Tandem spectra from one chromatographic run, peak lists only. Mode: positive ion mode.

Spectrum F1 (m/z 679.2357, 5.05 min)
<peaks>
204.0584 ... 25
243.0930 ... 29
292.9637 ... 22
318.8867 ... 20
337.1048 ... 435
338.1057 ... 117
339.1184 ... 34
365.0313 ... 29
365.0871 ... 48
365.1332 ... 1000
366.1361 ... 254
661.7866 ... 22
677.4328 ... 37
</peaks>

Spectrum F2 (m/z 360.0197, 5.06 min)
<peaks>
105.0322 ... 103
138.0157 ... 47
145.0495 ... 54
149.0574 ... 54
150.9294 ... 49
156.9880 ... 61
160.9883 ... 54
162.9478 ... 68
163.0733 ... 1000
164.0756 ... 110
171.0736 ... 61
191.1023 ... 59
199.1046 ... 54
201.0151 ... 52
204.0298 ... 54
214.1386 ... 49
221.0129 ... 66
223.1576 ... 54
262.2264 ... 56
263.1585 ... 45
298.8990 ... 77
305.2802 ... 75
313.1834 ... 61
317.0520 ... 40
317.9414 ... 42
342.1993 ... 136
343.2254 ... 45
348.9978 ... 40
353.0348 ... 52
358.1616 ... 70
358.2254 ... 171
</peaks>

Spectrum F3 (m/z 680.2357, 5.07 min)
<peaks>
120.0121 ... 24
337.1010 ... 329
338.1055 ... 59
365.0627 ... 51
365.1335 ... 1000
366.1359 ... 249
367.1325 ... 25
</peaks>

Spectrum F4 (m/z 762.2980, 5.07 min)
<peaks>
170.0308 ... 126
178.0324 ... 114
185.1059 ... 75
224.0904 ... 96
239.1151 ... 69
251.1285 ... 114
278.8707 ... 75
289.0517 ... 69
297.1209 ... 243
299.1399 ... 883
299.9114 ... 90
300.1384 ... 222
323.1213 ... 87
337.0992 ... 96
353.9515 ... 84
359.1133 ... 75
399.2204 ... 108
422.1960 ... 75
445.2277 ... 90
446.2058 ... 87
475.1673 ... 1000
476.1729 ... 279
506.2603 ... 72
525.1348 ... 75
567.1545 ... 138
583.2396 ... 126
585.2625 ... 114
585.5545 ... 72
593.3669 ... 87
601.2332 ... 81
700.6525 ... 81
701.8517 ... 72
703.2339 ... 99
737.0298 ... 93
759.2702 ... 165
760.2969 ... 108
</peaks>

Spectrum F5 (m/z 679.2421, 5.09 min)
<peaks>
243.0992 ... 26
317.1635 ... 21
337.1015 ... 407
338.1122 ... 76
365.1332 ... 1000
366.1385 ... 132
367.1452 ... 23
383.1657 ... 24
484.1626 ... 23
671.6674 ... 23
676.4880 ... 21
</peaks>

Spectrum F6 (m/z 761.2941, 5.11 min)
<peaks>
101.0693 ... 70
151.9808 ... 57
163.0058 ... 57
183.9954 ... 53
238.1223 ... 65
239.1052 ... 57
241.1289 ... 92
257.1367 ... 55
262.9244 ... 49
271.1394 ... 114
287.1369 ... 57
297.1179 ... 196
299.1385 ... 638
300.1413 ... 207
351.0443 ... 51
360.9992 ... 53
365.0032 ... 51
393.8092 ... 55
411.9950 ... 57
414.1960 ... 61
445.2313 ... 82
455.2963 ... 78
458.1637 ... 57
458.8822 ... 51
475.0237 ... 51
475.1703 ... 1000
476.1666 ... 172
480.6754 ... 63
493.9426 ... 67
583.2493 ... 170
584.2419 ... 55
633.5229 ... 55
703.5005 ... 70
752.4595 ... 55
759.3019 ... 82
761.2964 ... 176
</peaks>

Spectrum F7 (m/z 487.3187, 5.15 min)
<peaks>
113.0578 ... 66
113.9445 ... 72
116.0498 ... 90
147.9966 ... 90
166.1233 ... 81
183.0775 ... 57
194.0185 ... 108
195.0589 ... 72
209.9306 ... 75
213.1464 ... 60
214.0394 ... 90
214.9867 ... 93
218.9531 ... 69
224.1550 ... 60
239.1797 ... 81
250.0647 ... 96
285.0540 ... 75
293.1883 ... 120
326.0774 ... 66
334.9828 ... 66
337.0689 ... 60
355.0274 ... 66
381.3463 ... 75
398.9914 ... 72
413.2708 ... 96
414.2530 ... 63
437.1552 ... 114
442.1053 ... 90
449.2458 ... 102
450.2927 ... 102
468.0145 ... 60
480.9584 ... 111
481.1360 ... 63
484.3393 ... 66
485.2650 ... 93
487.3211 ... 1000
</peaks>

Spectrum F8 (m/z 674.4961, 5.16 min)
<peaks>
115.0771 ... 60
117.0928 ... 74
118.0944 ... 50
124.9379 ... 46
125.9826 ... 46
133.0879 ... 73
139.9724 ... 83
149.1368 ... 83
175.1425 ... 87
222.9612 ... 46
238.8990 ... 60
243.0147 ... 60
253.1928 ... 46
291.2089 ... 46
333.1444 ... 46
337.1033 ... 372
338.1001 ... 64
357.2768 ... 73
358.2881 ... 51
364.1279 ... 53
365.0677 ... 46
365.1328 ... 1000
366.1405 ... 87
371.1817 ... 64
405.0242 ... 48
469.2464 ... 50
472.7740 ... 57
473.2437 ... 50
476.0080 ... 48
480.1617 ... 66
480.2807 ... 62
486.0375 ... 53
575.3676 ... 60
637.2940 ... 50
671.3524 ... 57
674.5058 ... 245
</peaks>

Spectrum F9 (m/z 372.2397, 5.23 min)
<peaks>
81.0700 ... 58
85.0639 ... 58
125.0890 ... 56
134.0939 ... 56
149.0588 ... 253
165.0608 ... 63
175.9532 ... 76
196.9227 ... 58
197.0147 ... 65
208.1069 ... 60
209.9720 ... 73
229.9187 ... 112
236.9571 ... 56
247.9305 ... 86
251.1672 ... 58
285.9449 ... 71
322.1295 ... 80
328.9920 ... 71
333.1034 ... 78
338.9977 ... 54
341.1904 ... 60
344.0841 ... 65
349.0000 ... 117
356.1312 ... 65
356.2090 ... 382
357.2173 ... 106
357.2780 ... 140
358.0030 ... 188
358.2270 ... 69
364.2637 ... 73
370.2957 ... 95
372.2390 ... 1000
</peaks>

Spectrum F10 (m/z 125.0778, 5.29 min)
<peaks>
83.0610 ... 240
84.9594 ... 570
85.0414 ... 215
102.9688 ... 146
120.9818 ... 146
125.0744 ... 1000
</peaks>

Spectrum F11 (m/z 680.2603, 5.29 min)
<peaks>
265.1023 ... 22
337.1031 ... 599
338.1082 ... 63
339.1098 ... 36
351.0135 ... 21
365.1338 ... 1000
366.1360 ... 314
367.1343 ... 42
389.1808 ... 22
518.1080 ... 22
587.5595 ... 22
622.0195 ... 27
677.4496 ... 63
678.4270 ... 24
678.4691 ... 40
678.5714 ... 28
</peaks>

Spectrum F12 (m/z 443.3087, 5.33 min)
<peaks>
80.9449 ... 64
143.0853 ... 64
173.8926 ... 45
175.1346 ... 50
177.0169 ... 61
212.9183 ... 72
215.0153 ... 70
223.1437 ... 56
228.1381 ... 78
228.9080 ... 75
233.1574 ... 53
245.1957 ... 78
286.9408 ... 67
293.2130 ... 86
296.2324 ... 64
299.8876 ... 50
300.2632 ... 67
343.1665 ... 50
353.1866 ... 97
382.0045 ... 97
390.0493 ... 78
392.1593 ... 84
398.9153 ... 64
402.8784 ... 53
407.3003 ... 50
411.9813 ... 75
427.1048 ... 86
439.1561 ... 50
443.3130 ... 1000
</peaks>

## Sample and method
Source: Homo sapiens
MS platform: impact
Preparation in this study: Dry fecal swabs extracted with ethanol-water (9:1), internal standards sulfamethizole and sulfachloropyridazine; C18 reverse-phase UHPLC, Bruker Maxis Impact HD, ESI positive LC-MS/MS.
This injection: extract: ethanol-water (9:1); time: day 0; clinical group: healthy; method: C18 reverse phase, ESI positive, Maxis Impact HD; material: feces
Project: Malawi Legume Study
Keywords: Stool, metabolomics
MassIVE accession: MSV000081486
